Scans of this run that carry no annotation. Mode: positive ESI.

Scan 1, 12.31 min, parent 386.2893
**MAJOR (25-100%)** 386.293, 106.064
**MINOR (0-25%)** 384.269, 372.226, 369.188, 367.316, 364.253, 345.221, 341.214, 338.803, 329.932, 320.926, 318.996, 285.241, 273.059, 244.848, 224.995, 224.758, 223.994, 215.025, 210.006, 208.069, 195.070, 163.110, 155.013, 107.065, 92.066

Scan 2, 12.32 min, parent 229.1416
**MAJOR (25-100%)** 229.141
**MINOR (0-25%)** 213.122, 212.093, 206.008, 189.102, 187.009, 186.073, 184.864, 163.966, 145.957, 130.083, 128.987

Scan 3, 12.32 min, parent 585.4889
**MAJOR (25-100%)** 585.490
**MINOR (0-25%)** 583.470, 583.438, 583.212, 582.463, 582.390, 582.328, 567.475, 564.517, 547.500, 546.493, 539.475, 508.284, 507.291, 473.430, 429.369, 419.403, 405.364, 337.162, 321.274, 317.309, 315.229, 285.216, 280.236, 279.226, 259.233, 253.120, 247.200, 237.188, 205.118, 199.004, 159.120, 149.096, 133.102, 125.127, 95.082

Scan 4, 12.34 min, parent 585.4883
**MAJOR (25-100%)** 585.491, 583.434
**MINOR (0-25%)** 583.464, 583.336, 582.872, 582.449, 582.374, 582.320, 570.527, 567.481, 564.534, 546.500, 543.275, 508.293, 507.110, 491.430, 459.363, 419.414, 397.366, 384.283, 365.844, 317.241, 307.264, 283.254, 279.232, 263.205, 223.180, 175.147, 171.092, 165.091, 149.133, 149.095, 145.100, 133.106, 121.098, 95.082

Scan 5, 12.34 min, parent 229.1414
**MAJOR (25-100%)** 229.142
**MINOR (0-25%)** 189.116, 186.999, 182.891, 170.072, 169.124, 150.066, 141.958, 83.085

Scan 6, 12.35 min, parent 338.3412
**MAJOR (25-100%)** 338.345
**MINOR (0-25%)** 336.222, 336.150, 326.208, 322.325, 319.273, 303.323, 299.976, 297.140, 297.036, 257.068, 255.027, 247.240, 247.088, 239.230, 227.211, 227.054, 213.022, 210.131, 203.019, 197.090, 195.092, 165.160, 156.137, 153.151, 153.124, 148.979, 147.011, 140.988, 139.112, 125.138, 118.978, 103.935, 97.063, 81.069

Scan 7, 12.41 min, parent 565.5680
**MAJOR (25-100%)** 565.569, 310.312, 299.305, 282.279
**MINOR (0-25%)** 563.529, 563.442, 562.434, 555.852, 546.483, 526.502, 449.422, 429.204, 428.179, 413.217, 393.378, 327.333, 321.856, 311.317, 309.328, 298.974, 284.284, 283.278, 281.297, 258.156, 251.189, 245.222, 221.146, 209.118, 189.165, 189.094, 189.003, 177.163, 161.126, 152.152, 136.120, 123.114

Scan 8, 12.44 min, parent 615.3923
**MAJOR (25-100%)** 615.392, 337.166
**MINOR (0-25%)** 613.519, 613.449, 613.405, 613.317, 612.487, 600.527, 475.376, 433.287, 347.148, 342.158, 339.165, 338.177, 335.150, 335.122, 313.276, 311.240, 305.246, 292.250, 279.228, 257.208, 251.240, 226.220, 213.006, 201.168, 197.015, 188.995, 186.010, 185.007, 184.181, 179.040, 145.099, 119.082, 109.104, 95.086

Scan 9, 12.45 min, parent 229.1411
**MAJOR (25-100%)** 229.140
**MINOR (0-25%)** 212.166, 211.134, 204.902, 200.977, 177.957, 173.069, 162.996, 143.004, 97.097

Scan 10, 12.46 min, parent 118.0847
**MAJOR (25-100%)** 118.086
**MINOR (0-25%)** 98.947, 95.936, 90.934

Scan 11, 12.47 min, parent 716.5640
**MAJOR (25-100%)** 699.563, 698.556, 581.461, 536.493, 264.271, 184.073
**MINOR (0-25%)** 715.012, 713.488, 713.437, 698.314, 682.821, 680.503, 679.480, 675.215, 656.448, 649.434, 629.211, 599.404, 536.527, 527.497, 521.508, 519.499, 518.508, 516.249, 488.134, 391.205, 343.125, 323.892, 282.286, 282.260, 265.270, 265.077, 261.256, 238.076, 176.995, 145.066

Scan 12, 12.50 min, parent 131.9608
**MAJOR (25-100%)** 121.965
**MINOR (0-25%)** 131.962, 124.035, 123.962, 121.922, 120.024, 111.019, 106.015, 105.985, 96.999, 86.094, 78.995

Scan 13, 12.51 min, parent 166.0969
**MAJOR (25-100%)** 166.098, 124.088
**MINOR (0-25%)** 150.075, 148.085, 84.050

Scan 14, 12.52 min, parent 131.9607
**MAJOR (25-100%)** 121.965
**MINOR (0-25%)** 131.960, 123.963, 121.932, 121.026, 120.026, 113.017, 111.018, 110.106, 103.942, 88.997, 88.004, 86.095

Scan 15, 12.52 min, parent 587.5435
**MAJOR (25-100%)** 587.548
**MINOR (0-25%)** 585.490, 585.315, 584.513, 584.467, 584.427, 569.490, 551.510, 541.450, 522.441, 510.287, 500.402, 484.346, 475.375, 445.252, 417.379, 319.265, 315.272, 285.220, 263.247, 256.226, 247.245, 241.197, 233.150, 227.795, 218.198, 195.137, 189.164, 169.121, 161.137, 161.092, 153.125, 145.094, 141.089, 137.050, 135.077

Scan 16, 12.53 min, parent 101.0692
**MAJOR (25-100%)** 101.070
**MINOR (0-25%)** 89.996

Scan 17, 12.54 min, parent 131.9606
**MAJOR (25-100%)** 121.965
**MINOR (0-25%)** 131.961, 123.994, 123.963, 121.022, 116.971, 111.019, 103.956, 98.004, 88.003, 87.040, 86.094, 80.937

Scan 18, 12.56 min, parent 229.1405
**MAJOR (25-100%)** 229.142
**MINOR (0-25%)** 188.967, 184.115, 181.008, 175.149, 171.991, 164.959, 163.963, 163.939, 151.110, 104.953

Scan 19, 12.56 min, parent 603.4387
**MAJOR (25-100%)** 603.435, 601.478, 324.205
**MINOR (0-25%)** 600.461, 600.371, 589.510, 588.513, 587.501, 586.483, 585.484, 540.146, 490.401, 489.394, 465.391, 463.375, 421.405, 419.430, 419.372, 387.366, 325.206, 320.260, 307.262, 295.232, 280.222, 279.231, 277.209, 267.129, 265.222, 201.150, 159.114, 149.133, 137.128, 131.002, 119.083, 106.069, 81.067

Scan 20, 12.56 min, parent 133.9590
**MAJOR (25-100%)** 123.965
**MINOR (0-25%)** 133.958, 122.967, 115.964, 105.956

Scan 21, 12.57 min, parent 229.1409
**MAJOR (25-100%)** 229.140
**MINOR (0-25%)** 211.130, 206.021, 190.042, 189.138, 187.053, 181.975, 173.123, 162.118, 148.088, 145.949, 144.079

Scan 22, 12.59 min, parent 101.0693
**MAJOR (25-100%)** 101.069
**MINOR (0-25%)** 101.013, 100.004

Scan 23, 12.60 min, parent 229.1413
**MAJOR (25-100%)** 229.143
**MINOR (0-25%)** 214.110, 206.016, 204.996, 192.185, 188.078, 187.090, 186.981, 181.974, 170.073, 163.967, 149.070, 148.976, 148.086, 131.063

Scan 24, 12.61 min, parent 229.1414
**MAJOR (25-100%)** 229.140
**MINOR (0-25%)** 206.008, 205.015, 204.046, 202.139, 199.004, 189.116, 186.981, 186.943, 184.876, 182.955, 164.963, 163.967, 161.093, 160.077, 150.957, 147.952, 145.954, 129.967, 121.972, 117.958, 115.961

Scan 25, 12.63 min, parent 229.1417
**MAJOR (25-100%)** 229.142
**MINOR (0-25%)** 212.118, 211.128, 193.158, 186.981, 185.079, 182.955, 181.979, 177.929, 175.088, 171.993, 166.002, 163.964, 161.015, 154.052, 148.977, 148.093, 141.981, 115.112, 107.084, 91.976

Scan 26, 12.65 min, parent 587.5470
**MAJOR (25-100%)** 587.550
**MINOR (0-25%)** 585.555, 585.488, 585.427, 584.545, 584.478, 570.497, 569.497, 567.495, 566.560, 540.451, 475.379, 471.395, 465.470, 445.402, 373.358, 360.325, 353.258, 347.289, 335.253, 305.250, 295.156, 293.248, 279.236, 267.213, 247.240, 246.197, 192.994, 187.146, 181.023, 166.077, 163.151, 121.099, 119.085, 111.094, 96.083

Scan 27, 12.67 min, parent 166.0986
**MAJOR (25-100%)** 166.097, 124.088
**MINOR (0-25%)** 150.075, 149.056, 125.083, 125.069, 122.069, 84.045

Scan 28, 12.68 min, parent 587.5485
**MAJOR (25-100%)** 587.550
**MINOR (0-25%)** 585.476, 585.422, 584.499, 584.473, 569.493, 568.525, 554.444, 552.651, 544.005, 524.475, 523.464, 501.397, 472.392, 469.420, 413.338, 405.376, 301.297, 285.219, 282.282, 279.231, 264.269, 263.248, 257.192, 208.111, 185.133, 171.143, 161.139, 151.143, 143.087, 141.124, 123.042, 119.083, 117.070, 109.099, 81.067

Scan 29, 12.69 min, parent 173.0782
**MAJOR (25-100%)** 173.078
**MINOR (0-25%)** 150.969, 148.977, 133.928, 131.080, 130.058, 101.068

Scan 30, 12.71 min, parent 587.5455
**MAJOR (25-100%)** 587.546
**MINOR (0-25%)** 585.485, 585.398, 584.479, 569.489, 568.530, 556.973, 551.515, 551.477, 523.443, 465.467, 429.373, 417.379, 364.331, 347.295, 345.279, 343.262, 321.259, 319.324, 307.257, 285.254, 283.282, 281.706, 265.277, 262.237, 217.099, 204.096, 171.114, 163.150, 161.135, 159.119, 149.131, 139.083, 122.102, 119.087, 109.104

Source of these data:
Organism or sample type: Mus musculus
Acquired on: maXis
Study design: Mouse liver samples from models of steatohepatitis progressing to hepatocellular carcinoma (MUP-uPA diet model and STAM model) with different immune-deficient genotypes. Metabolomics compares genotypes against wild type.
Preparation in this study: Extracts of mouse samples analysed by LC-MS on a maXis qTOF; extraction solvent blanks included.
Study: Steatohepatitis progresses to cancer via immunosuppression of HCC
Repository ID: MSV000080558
